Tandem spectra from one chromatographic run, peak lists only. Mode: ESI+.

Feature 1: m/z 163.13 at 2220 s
mz;Relative intensity
57.0706;8
82.0142;63
83.0859;4
89.0600;21
100.0246;100
105.0336;41
107.0704;4
118.0349;6
119.0540;3
123.0402;12
145.0645;3

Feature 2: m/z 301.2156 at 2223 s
mz;Relative intensity
81.0697;5
95.0852;3
125.0960;9
185.1321;3
195.9585;4
209.1320;4
213.1270;3
215.1062;3
218.9100;4
241.1581;5
253.1582;12
265.1944;4
269.0438;100
270.0471;15
283.0596;8
283.1689;8
283.2049;9
301.2154;12

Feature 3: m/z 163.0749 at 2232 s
mz;Relative intensity
57.0706;11
82.0142;69
83.0859;5
84.9601;4
89.0600;28
100.0245;100
105.0336;57
106.0369;4
107.0704;5
118.0349;7
119.0541;4
123.0402;13
145.0644;5
163.0749;34

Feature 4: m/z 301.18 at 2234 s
mz;Relative intensity
81.0703;5
95.0858;3
125.0959;3
195.9584;4
199.1112;3
215.1060;12
218.9100;3
240.2314;26
241.1217;7
241.1581;6
253.1577;4
269.0435;100
270.0470;15
283.0592;10
283.1685;14
283.2046;5
284.1716;3
301.1788;11

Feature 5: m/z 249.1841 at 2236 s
mz;Relative intensity
67.0548;13
69.0705;4
81.0703;6
84.9601;11
93.0701;3
102.9705;3
107.0857;4
109.1013;100
110.1046;8
118.0777;12
125.9861;9
133.1009;4
145.0168;3
150.0672;7
160.1243;7
161.0957;67
162.0990;7
163.0274;3
175.1112;3
176.1194;4
179.1063;6
179.9902;4
184.9692;14
185.0480;4
203.1062;5
206.1059;5
217.1221;4
231.1011;6

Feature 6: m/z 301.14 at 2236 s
mz;Relative intensity
81.0703;4
95.0858;4
125.0960;3
195.9585;3
215.1061;13
218.9101;3
240.2315;32
241.1217;8
241.1580;8
241.2350;3
253.1579;3
269.0437;100
270.0471;16
283.0592;9
283.1684;17
283.2045;5

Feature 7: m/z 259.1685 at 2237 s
mz;Relative intensity
56.9655;4
95.0859;4
136.9308;29
147.0326;5
152.0483;3
154.9413;100
161.0537;4
172.9426;15
172.9519;83
173.0481;10
175.1115;3
177.9480;6
177.9573;30
189.0906;15
190.9530;3
190.9624;10
191.0586;30
195.9584;10
195.9678;22
199.1113;13
219.0536;27
241.1581;35
242.1615;6
259.1686;14

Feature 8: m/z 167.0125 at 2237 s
mz;Relative intensity
84.9600;100
102.9704;26
120.9807;5
125.9860;13
143.9964;3

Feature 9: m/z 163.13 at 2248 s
mz;Relative intensity
57.0706;11
82.0142;63
83.0859;4
89.0601;23
100.0246;100
105.0336;50
107.0704;4
118.0349;7
119.0540;3
123.0402;10
145.0645;4

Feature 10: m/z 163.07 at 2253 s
mz;Relative intensity
57.0706;9
82.0142;64
83.0859;4
89.0600;20
100.0246;100
105.0336;45
107.0704;3
118.0349;7
123.0402;13
145.0644;4

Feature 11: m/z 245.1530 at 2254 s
mz;Relative intensity
157.1009;4
171.1162;3
173.0956;6
185.0955;8
198.1033;4
199.1477;5
212.1190;13
227.1423;100
228.1458;16
245.1529;8

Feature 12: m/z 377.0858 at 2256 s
mz;Relative intensity
259.0594;5
269.0436;5
273.0750;100
274.0783;15
285.0387;4
301.0699;9
303.0491;3
313.0333;7
317.0643;47
318.0683;7
331.0434;5
331.0797;49
332.0830;7
345.0593;9
363.0694;9

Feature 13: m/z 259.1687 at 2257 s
mz;Relative intensity
95.0857;3
136.9307;31
147.0324;4
154.9412;100
162.0431;4
171.0800;3
172.9425;11
172.9517;81
173.0480;10
175.1113;5
177.9478;5
177.9571;31
189.0905;40
190.0936;5
190.9622;9
191.0585;26
195.9582;8
195.9677;24
199.1112;24
200.0925;15
219.0534;25
241.1579;55
242.1613;8
259.1684;17

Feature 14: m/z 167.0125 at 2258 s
mz;Relative intensity
84.9601;100
93.9844;3
102.0222;4
102.9705;29
120.9809;7
125.9862;15
143.9966;3

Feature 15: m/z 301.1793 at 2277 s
mz;Relative intensity
81.0704;4
95.0859;5
195.9585;3
199.1116;4
215.1062;13
241.1217;7
241.1581;8
255.1738;3
265.1943;3
269.0438;100
270.0472;16
283.0594;9
283.1687;16
283.2047;6
284.1721;4
301.1792;10

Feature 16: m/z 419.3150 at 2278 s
mz;Relative intensity
57.0706;17
71.0861;35
81.0703;3
83.0495;3
85.1016;20
95.0857;3
108.0444;18
119.0491;44
120.0525;4
149.0230;100
150.0261;7

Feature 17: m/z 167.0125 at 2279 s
mz;Relative intensity
84.9600;100
102.9704;30
120.9807;7
125.9861;13
143.9964;3

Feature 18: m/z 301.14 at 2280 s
mz;Relative intensity
81.0704;4
95.0858;6
159.1164;4
183.1164;3
199.1113;4
215.1061;12
223.1476;3
241.1217;5
241.1580;7
265.1941;4
269.0437;100
270.0470;15
283.0594;8
283.1686;14
283.2048;7
301.1412;4

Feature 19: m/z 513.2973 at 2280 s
mz;Relative intensity
136.0755;3
292.1046;13
293.1124;100
294.1160;11

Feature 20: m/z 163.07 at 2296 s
mz;Relative intensity
57.0706;10
82.0142;66
83.0859;4
84.9601;3
89.0601;24
100.0246;100
105.0336;92
106.0370;5
107.0704;5
118.0349;6
119.0540;4
123.0402;12
145.0645;5

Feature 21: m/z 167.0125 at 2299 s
mz;Relative intensity
84.9601;100
102.9705;29
120.9808;7
125.9862;13
143.9966;4

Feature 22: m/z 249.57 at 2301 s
mz;Relative intensity
56.9655;6
81.0703;4
84.9601;4
98.9756;5
109.1013;4
118.0777;21
119.0492;7
123.1167;4
133.1011;6
145.0169;4
149.0231;8
150.0673;11
160.1243;9
161.0957;100
162.0990;9
163.0273;4
170.0849;4
176.1193;8
179.0902;6
184.9693;12
188.0953;11
195.0123;4
196.0928;5
197.1006;14
203.1063;4
206.1059;25
215.1113;11
231.1010;7

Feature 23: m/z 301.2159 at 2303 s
mz;Relative intensity
81.0704;4
95.0858;5
109.1013;3
131.0854;3
133.1010;3
145.1009;4
159.1165;3
171.1165;3
173.1322;3
185.1321;3
209.1319;4
215.1062;3
223.1476;4
241.1581;5
265.1942;6
269.0438;100
270.0471;16
283.0596;9
283.1687;8
283.2050;7
284.1981;4
301.2155;15

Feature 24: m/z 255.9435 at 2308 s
mz;Relative intensity
67.0548;38
69.0705;52
70.0657;55
81.0704;92
83.0860;36
84.9601;35
93.0702;35
95.0858;100
97.0650;34
105.0700;45
107.0856;47
109.1013;76
119.0857;46
121.1012;73
123.0802;45
123.1168;36
132.9025;100
133.1009;61
135.1164;42
137.0957;35
151.0751;67
159.1162;40
163.0750;88
194.0772;46
203.0733;62
203.0824;65
214.9172;41
239.1419;53

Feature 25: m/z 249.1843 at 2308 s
mz;Relative intensity
56.9655;4
79.0547;4
81.0704;4
84.9601;4
98.9756;4
118.0777;20
119.0492;4
125.9861;4
133.1009;6
145.0168;4
150.0672;11
160.1244;8
161.0957;100
162.0990;10
163.0273;4
176.1193;8
179.0901;4
184.9692;15
188.0953;6
189.0910;3
195.0122;4
197.1009;8
202.9798;4
203.1061;6
206.1060;12
215.1117;4
231.1010;6
249.1841;4

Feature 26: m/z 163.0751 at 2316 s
mz;Relative intensity
57.0706;9
82.0142;65
83.0860;4
89.0601;23
100.0246;100
105.0337;58
106.0370;3
107.0704;4
118.0349;7
119.0540;3
123.0402;10
145.0645;4
163.0750;33

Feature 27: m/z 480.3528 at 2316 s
mz;Relative intensity
60.0451;51
81.0703;4
85.0289;5
95.0858;4
97.0288;4
206.1014;9
224.1124;6
282.2784;29
283.2819;5
300.2889;39
301.2926;6
318.2991;100
319.3023;17
342.2990;5
462.3407;4

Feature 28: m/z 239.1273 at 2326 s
mz;Relative intensity
59.0498;14
91.0546;5
105.0336;100
106.0370;6
123.0804;4
163.0749;94
164.0783;9
169.1007;6

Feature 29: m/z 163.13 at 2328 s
mz;Relative intensity
57.0706;6
82.0142;34
83.0860;3
89.0601;14
100.0246;50
105.0337;100
106.0370;6
118.0349;3
123.0403;5

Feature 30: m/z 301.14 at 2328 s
mz;Relative intensity
81.0703;4
95.0858;6
107.0857;3
109.1013;4
125.0960;3
157.1009;3
159.1165;4
171.0801;3
177.1269;3
185.1319;3
195.1165;3
215.1061;4
218.9099;3
227.1422;3
241.1216;6
241.1580;6
265.1946;4
269.0437;100
270.0470;16
283.0595;9
283.1686;17
283.2046;8
301.1403;4

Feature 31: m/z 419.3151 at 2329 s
mz;Relative intensity
57.0706;21
71.0861;42
85.1016;20
90.0012;17
91.0546;4
95.0859;4
108.0446;15
116.0165;6
119.0492;52
120.0525;4
134.0268;8
149.0231;100
150.0264;7
243.1741;3

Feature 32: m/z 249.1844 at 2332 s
mz;Relative intensity
56.9655;7
81.0704;5
84.9602;6
95.0859;5
97.9916;5
109.1013;5
118.0777;22
133.1010;6
150.0672;11
160.1244;10
161.0958;100
162.0990;10
163.0272;4
174.0252;8
176.1192;9
179.9903;5
183.0305;6
184.9693;14
187.0877;5
188.0954;6
189.0907;4
196.0748;6
196.0929;6
197.1008;5
203.1062;6
205.0799;14
231.1012;7
249.1843;5

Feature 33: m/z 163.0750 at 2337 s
mz;Relative intensity
57.0706;3
82.0143;22
89.0601;10
100.0246;33
105.0337;100
106.0370;6
123.0403;4
163.0750;48

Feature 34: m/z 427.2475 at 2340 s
mz;Relative intensity
81.0340;50
81.0704;47
91.0546;57
95.0858;54
105.0700;46
107.0857;58
145.1008;52
157.1009;66
159.1164;89
169.1008;50
171.1164;94
173.1319;46
183.1165;80
185.1320;70
195.1164;53
197.1321;84
209.1321;100
211.1476;97
214.9171;95
223.1479;65
225.1633;88
227.1789;57
232.9274;56
241.1583;61
243.1738;45
251.1787;50
281.1893;77
299.1997;49

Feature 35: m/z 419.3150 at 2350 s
mz;Relative intensity
57.0706;18
71.0861;37
85.1016;18
90.0013;6
95.0858;3
108.0446;13
119.0492;51
120.0525;4
149.0231;100
150.0265;6
241.1582;3

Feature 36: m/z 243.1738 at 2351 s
mz;Relative intensity
173.0957;100
174.0990;11
179.9903;5
187.1113;9
197.1322;4
225.1268;3
243.1737;89

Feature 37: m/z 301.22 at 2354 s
mz;Relative intensity
95.0858;3
195.1165;4
205.1221;5
241.1581;6
261.1092;5
269.0437;100
270.0471;17
283.0594;7
283.1688;7
283.2049;5

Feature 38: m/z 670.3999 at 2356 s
mz;Relative intensity
60.0451;55
61.0291;5
85.0288;15
97.0287;17
102.0552;4
127.0388;4
131.0336;3
206.1017;5
243.1737;7
264.2680;4
265.2522;5
282.2784;30
283.2815;4
300.2889;42
301.2915;6
318.2993;100
319.3029;19
324.2872;4
342.2997;4
360.3088;6
426.3212;4
444.3313;4

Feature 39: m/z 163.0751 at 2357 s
mz;Relative intensity
57.0706;4
82.0143;36
89.0601;12
100.0246;55
105.0337;100
106.0370;6
118.0349;4
123.0403;8
163.0750;45

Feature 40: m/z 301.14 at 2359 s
mz;Relative intensity
81.0704;4
95.0859;5
109.1013;4
131.0853;3
147.0801;3
183.1165;3
195.1165;4
205.1219;6
209.1321;4
215.1062;3
227.1425;3
241.1584;8
242.1660;4
255.1740;3
269.0439;100
270.0473;14
283.0593;6
283.1688;7
283.2050;9
301.1408;5

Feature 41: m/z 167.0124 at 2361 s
mz;Relative intensity
84.9600;100
102.9704;29
120.9807;6
125.9861;13
143.9964;3

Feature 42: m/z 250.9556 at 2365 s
mz;Relative intensity
59.0498;21
81.0703;5
95.0858;6
98.9843;4
101.0599;3
109.1012;5
119.0854;3
120.0568;13
121.1012;3
124.0517;39
145.0168;3
149.0230;100
152.0464;10
161.0957;6
162.0988;10
163.0272;3
177.0541;7
187.0274;3
191.0588;4
223.1111;6
233.1535;4
233.1895;3
241.9867;8

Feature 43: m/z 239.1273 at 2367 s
mz;Relative intensity
59.0498;37
91.0546;3
105.0336;100
106.0369;6
163.0749;94
164.0782;9

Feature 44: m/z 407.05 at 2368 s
mz;Relative intensity
95.0857;3
269.0436;12
269.1892;5
281.0111;26
299.0219;100
300.0249;12
317.0321;77
318.0354;10
322.0375;6
325.0003;13
334.0049;5
335.0426;6
340.0486;4
343.0111;71
344.0144;8
361.0215;66
362.0248;10
366.0269;4
379.0326;4

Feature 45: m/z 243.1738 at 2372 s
mz;Relative intensity
173.0956;100
174.0989;12
179.9901;7
181.0146;4
187.1112;10
201.1269;3
213.1268;10
225.1267;10
243.1736;95

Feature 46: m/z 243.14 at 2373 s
mz;Relative intensity
173.0956;100
174.0989;10
179.9901;6
187.1113;9
201.1269;3
213.1268;12
225.1267;11
243.1374;28

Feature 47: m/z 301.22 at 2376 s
mz;Relative intensity
81.0703;4
95.0858;4
109.0285;8
109.1013;4
159.1165;3
219.0283;18
237.0386;3
241.1578;4
261.1091;11
269.0436;100
270.0470;14
271.2048;3
283.0592;8
283.1688;8
283.2049;6

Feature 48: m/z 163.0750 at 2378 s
mz;Relative intensity
82.0142;13
89.0601;5
100.0246;16
105.0336;100
106.0370;6
163.0750;46

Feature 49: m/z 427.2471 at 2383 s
mz;Relative intensity
81.0339;43
91.0545;45
95.0857;43
105.0700;42
109.1012;41
157.1007;49
159.1163;80
169.1008;43
171.1164;100
173.1322;41
183.1164;73
185.1319;45
187.1477;63
197.1319;80
209.0441;46
209.1319;81
211.1474;77
223.1475;67
225.1632;76
226.0703;72
241.1581;63
243.1738;63
251.1789;44
265.1945;41
269.1895;41
281.1891;53
283.2049;42
369.1364;61

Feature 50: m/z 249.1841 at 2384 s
mz;Relative intensity
79.0546;3
95.0858;3
118.0776;20
133.1009;5
150.0672;10
151.0386;7
160.1242;8
161.0957;100
162.0990;9
176.1192;7
184.9692;8
185.0103;3
189.0902;4
203.1060;5
205.0384;3
209.0439;15
217.0886;3
217.1218;4
231.1009;6
249.1838;4

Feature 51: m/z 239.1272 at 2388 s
mz;Relative intensity
59.0498;55
105.0337;100
106.0370;6
151.0387;4
163.0750;96
164.0784;8

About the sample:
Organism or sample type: Aspergillus wentii
Mass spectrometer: Q Exactive
Title: FAC-MS A terreus
